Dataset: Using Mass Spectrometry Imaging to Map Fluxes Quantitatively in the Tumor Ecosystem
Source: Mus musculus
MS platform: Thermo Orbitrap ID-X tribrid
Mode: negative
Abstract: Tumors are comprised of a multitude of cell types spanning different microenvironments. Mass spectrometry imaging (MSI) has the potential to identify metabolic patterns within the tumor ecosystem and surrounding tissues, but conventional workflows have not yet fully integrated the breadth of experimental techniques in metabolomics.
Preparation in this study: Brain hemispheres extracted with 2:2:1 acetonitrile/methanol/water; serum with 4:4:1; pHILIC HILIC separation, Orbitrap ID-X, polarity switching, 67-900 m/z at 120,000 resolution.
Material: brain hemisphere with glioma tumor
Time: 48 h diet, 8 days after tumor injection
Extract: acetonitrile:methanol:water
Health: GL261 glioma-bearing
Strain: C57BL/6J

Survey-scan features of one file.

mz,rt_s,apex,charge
868.570,50,3.8e4,-
103.040,51,4.8e5,1
187.007,51,1.2e5,-
431.171,51,9.8e4,1
385.178,51,9.8e4,-
265.108,51,8.1e4,1
199.007,51,7.1e4,-
144.111,51,7.0e4,-
141.092,51,7.0e4,-
103.039,51,6.7e4,-
355.168,51,5.3e4,1
431.184,51,4.5e4,-
185.118,51,4.4e4,-
242.176,53,2.7e5,1
171.103,53,2.2e5,1
76.970,53,2.0e5,-
129.092,53,1.9e5,-
145.087,53,9.3e4,-
385.165,53,7.3e4,1
762.509,53,4.3e4,-
251.165,53,3.9e4,-
91.022,55,1.7e5,1
514.285,55,5.7e4,1
241.085,55,5.6e4,-
183.103,55,3.8e4,-
103.040,56,4.4e5,1
112.985,56,3.8e5,1
157.087,56,7.6e4,1
174.059,56,6.6e4,-
173.118,56,5.4e4,1
213.964,56,5.1e4,-
189.113,56,4.4e4,-
129.056,56,3.9e4,-
187.098,58,8.6e5,1
172.991,58,2.1e5,1
524.279,58,8.3e4,1
500.278,58,5.6e4,1
93.035,58,4.7e4,-
89.024,58,4.4e4,-
173.081,58,3.5e4,-
556.325,60,3.7e5,1
482.254,60,1.3e5,2
187.095,60,9.3e4,1
582.341,60,8.8e4,1
584.356,60,6.7e4,1
468.239,60,5.4e4,2
452.278,60,4.0e4,1
115.075,60,3.9e4,-
478.294,60,3.8e4,1
480.310,60,3.7e4,1
143.071,62,1.1e5,-
103.039,62,6.3e4,-
407.280,62,5.2e4,-
104.043,65,7.1e4,-
201.113,65,5.0e4,-
78.959,65,4.9e4,-
87.009,65,4.6e4,-
115.040,65,4.3e4,-
129.056,65,3.4e4,-
94.981,70,4.2e5,-
820.572,74,5.0e4,-
94.980,76,8.1e4,-
75.009,78,5.1e5,1
89.024,82,1.7e6,1
75.009,82,4.8e5,1
94.981,82,4.4e5,-
115.003,82,6.1e4,-
75.009,83,4.4e5,1
116.928,83,4.9e4,-
129.019,85,3.8e4,1
115.004,91,1.5e5,1
94.981,93,4.7e5,-
121.041,93,3.6e4,-
116.928,95,1.6e5,-
820.572,101,4.3e4,1
89.024,102,2.5e6,1
112.986,102,7.2e4,-
112.052,102,4.2e4,-
117.929,102,3.6e4,1
116.928,106,3.3e5,-
99.926,106,6.2e4,-
83.025,108,1.9e5,-
556.325,108,9.8e4,1
237.125,108,3.8e4,1
76.970,110,2.1e5,-
121.029,110,1.9e5,-
87.009,110,1.3e5,-
89.024,112,4.3e6,-
91.022,112,1.6e5,1
101.024,112,4.8e4,-
187.040,112,3.4e4,-
94.981,113,5.2e5,-
482.254,113,2.2e5,1
76.970,113,2.0e5,-
94.980,113,7.7e4,-
187.042,115,2.1e5,-
218.103,117,2.1e5,1
166.018,117,8.3e4,1
187.042,121,3.8e5,-
94.980,122,2.1e5,-
89.024,124,8.1e6,1
187.042,128,8.2e5,1
89.024,130,1.0e7,1
111.020,130,2.3e5,1
186.046,130,2.1e5,1
90.028,135,3.0e5,-
103.040,135,1.7e5,1
94.981,137,4.8e5,-
116.928,140,4.9e4,-
94.980,142,8.6e4,-
94.981,144,6.2e5,-
134.047,144,1.8e5,-
166.054,144,4.0e4,-
116.928,146,4.5e4,-
134.045,148,5.1e4,-
134.047,150,9.8e5,-
152.002,150,1.7e5,1
91.022,152,1.3e5,-
107.036,152,4.2e4,-
94.981,155,6.3e5,1
76.970,155,2.5e5,-
135.044,157,5.5e4,1
312.095,157,4.9e4,1
533.187,159,1.8e5,1
135.050,159,1.8e5,-
107.036,159,1.0e5,1
92.025,159,3.6e4,1
103.040,161,2.6e5,1
266.090,161,1.2e5,1
129.019,161,4.7e4,-
128.035,163,7.2e4,1
155.010,164,4.0e4,1
112.052,164,3.9e4,-
79.957,168,6.1e4,-
124.991,170,4.3e5,1
124.990,170,6.4e4,1
94.981,174,6.9e5,-
103.040,174,2.7e5,-
91.022,174,1.5e5,-
112.052,174,4.8e4,1
166.054,174,4.4e4,-
91.040,175,4.3e4,-
75.009,179,1.0e5,1
91.040,179,5.2e4,-
103.040,181,2.1e5,-
111.020,181,8.2e4,1
89.024,181,7.3e4,-
116.928,183,4.1e4,-
75.009,187,4.2e5,1
76.970,187,2.1e5,-
91.022,187,1.2e5,-
135.031,191,2.6e5,-
487.132,191,9.0e4,1
306.058,191,7.4e4,1
146.046,191,5.4e4,-
92.025,191,4.3e4,-
243.059,191,4.0e4,1
75.009,193,9.2e5,1
111.020,193,7.5e5,1
243.062,193,4.6e5,1
76.970,193,2.5e5,-
171.066,193,9.0e4,1
116.928,193,4.6e4,-
135.029,194,6.2e4,1
135.031,196,9.2e5,1
76.970,196,2.6e5,-
92.025,196,1.6e5,1
217.083,196,1.2e5,1
146.046,196,8.2e4,1
127.076,196,3.5e4,1
379.101,196,3.4e4,1
75.009,198,9.2e5,1
78.919,198,1.6e5,-
187.072,198,4.7e4,-
80.917,200,3.0e5,-
322.988,200,7.0e4,1
129.019,200,4.5e4,-
80.916,200,3.9e4,-
78.919,202,3.2e5,-
187.072,207,7.7e4,1
270.946,207,3.3e4,1
164.071,211,8.3e4,1
154.947,211,3.7e4,-
91.022,213,1.4e5,-
172.958,213,3.8e4,-
103.039,213,3.5e4,-
94.981,215,6.6e5,-
103.040,215,2.9e5,1
129.019,217,5.9e4,-
166.054,217,5.4e4,-
164.072,219,2.9e5,1
76.970,219,1.9e5,-
194.906,219,3.7e4,-
94.981,225,7.1e5,-
91.022,225,1.4e5,-
254.016,225,7.5e4,1
166.054,225,6.9e4,1
129.019,225,6.7e4,-
154.947,225,4.5e4,-
172.958,225,4.5e4,-
